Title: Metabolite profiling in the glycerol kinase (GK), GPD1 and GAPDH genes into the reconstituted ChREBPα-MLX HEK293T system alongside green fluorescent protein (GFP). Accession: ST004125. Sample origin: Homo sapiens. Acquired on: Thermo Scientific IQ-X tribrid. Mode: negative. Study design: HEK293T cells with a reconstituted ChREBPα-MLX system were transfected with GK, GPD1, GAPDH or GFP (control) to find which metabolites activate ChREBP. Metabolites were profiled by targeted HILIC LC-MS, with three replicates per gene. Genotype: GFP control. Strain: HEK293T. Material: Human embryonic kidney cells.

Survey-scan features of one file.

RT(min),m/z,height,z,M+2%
6.51,84.045,6.6e4,-,-
6.51,201.077,5.6e4,-,-
6.51,207.068,5.6e4,-,-
6.51,171.006,5.1e4,-,-
6.51,96.082,4.9e4,-,-
6.51,202.083,4.4e4,-,-
6.51,187.061,4.4e4,-,-
6.51,231.099,4.4e4,-,-
6.51,171.041,4.2e4,-,-
6.51,255.996,4.1e4,-,-
6.51,162.023,3.9e4,-,-
6.51,289.070,2.6e4,-,-
6.51,168.836,2.4e4,-,-
6.51,332.092,2.4e4,-,-
6.51,170.082,2.3e4,-,-
6.51,113.036,2.2e4,-,-
6.51,211.072,2.2e4,-,-
6.51,171.066,2.1e4,-,-
6.51,184.061,1.9e4,-,-
6.51,213.088,1.8e4,-,-
6.51,100.004,1.8e4,-,-
6.51,199.061,1.7e4,-,-
6.51,186.113,1.6e4,-,-
6.51,89.032,1.5e4,-,-
6.51,231.087,1.5e4,-,-
6.53,139.984,1.8e5,-,-
6.53,136.892,1.1e5,-,-
6.53,163.040,7.1e4,-,-
6.53,285.045,6.5e4,-,-
6.53,238.025,4.8e4,-,-
6.53,89.028,4.8e4,-,-
6.53,100.040,4.2e4,-,-
6.53,354.109,4.0e4,-,-
6.53,135.895,3.7e4,-,-
6.53,191.067,3.3e4,-,-
6.53,120.012,3.3e4,-,-
6.53,203.092,3.1e4,-,-
6.53,219.087,2.2e4,-,-
6.53,197.808,1.9e4,-,-
6.53,119.050,1.9e4,-,-
6.53,284.049,1.8e4,-,-
6.53,132.900,1.8e4,-,-
6.53,259.105,1.6e4,-,-
6.53,247.082,1.5e4,-,-
6.56,98.025,1.2e5,-,-
6.56,341.172,1.0e5,-,-
6.56,229.065,8.3e4,-,-
6.56,112.040,5.9e4,-,-
6.56,325.095,5.0e4,-,-
6.56,259.059,1.5e4,-,-
6.58,131.046,1.7e5,-,-
6.58,157.062,1.3e5,1,-
6.58,73.029,1.0e5,-,-
6.58,222.098,9.4e4,-,-
6.58,114.902,8.8e4,-,-
6.58,126.905,8.4e4,-,-
6.58,71.014,6.1e4,-,-
6.58,211.083,5.8e4,-,-
6.58,228.051,4.0e4,-,-
6.58,83.014,3.9e4,-,-
6.58,103.040,3.7e4,-,-
6.58,270.812,3.4e4,-,-
6.58,281.027,3.3e4,-,-
6.58,160.098,3.3e4,-,-
6.58,116.900,3.0e4,-,-
6.58,203.103,3.0e4,-,-
6.58,84.009,2.5e4,-,-
6.58,250.129,2.0e4,-,-
6.58,72.993,1.6e4,-,-
6.61,164.071,9.9e4,1,-
6.61,398.099,7.6e4,-,-
6.61,129.019,7.3e4,-,-
6.61,163.061,5.2e4,-,-
6.61,219.027,4.9e4,-,-
6.61,271.103,4.9e4,-,-
6.61,111.009,3.3e4,-,-
6.61,99.009,3.1e4,-,-
6.61,166.975,3.0e4,-,-
6.61,199.001,2.4e4,-,-
6.61,139.051,1.8e4,-,-
6.61,218.078,1.7e4,-,-
6.61,151.061,1.6e4,-,-
6.63,130.051,2.2e5,1,-
6.63,250.093,1.3e5,-,-
6.63,261.055,1.1e5,-,-
6.63,159.066,8.8e4,1,34
6.63,164.038,4.1e4,-,-
6.63,95.061,3.9e4,-,-
6.63,369.085,2.5e4,-,-
6.63,217.065,2.3e4,-,-
6.63,206.103,1.7e4,-,-
6.63,273.983,1.5e4,-,-
6.66,290.088,1.9e5,1,-
6.66,211.001,1.8e5,-,-
6.66,145.050,6.1e4,-,-
6.66,170.046,5.7e4,-,-
6.66,236.077,3.4e4,-,-
6.66,148.044,2.3e4,-,-
6.66,236.114,2.0e4,-,-
6.66,172.061,1.9e4,-,-
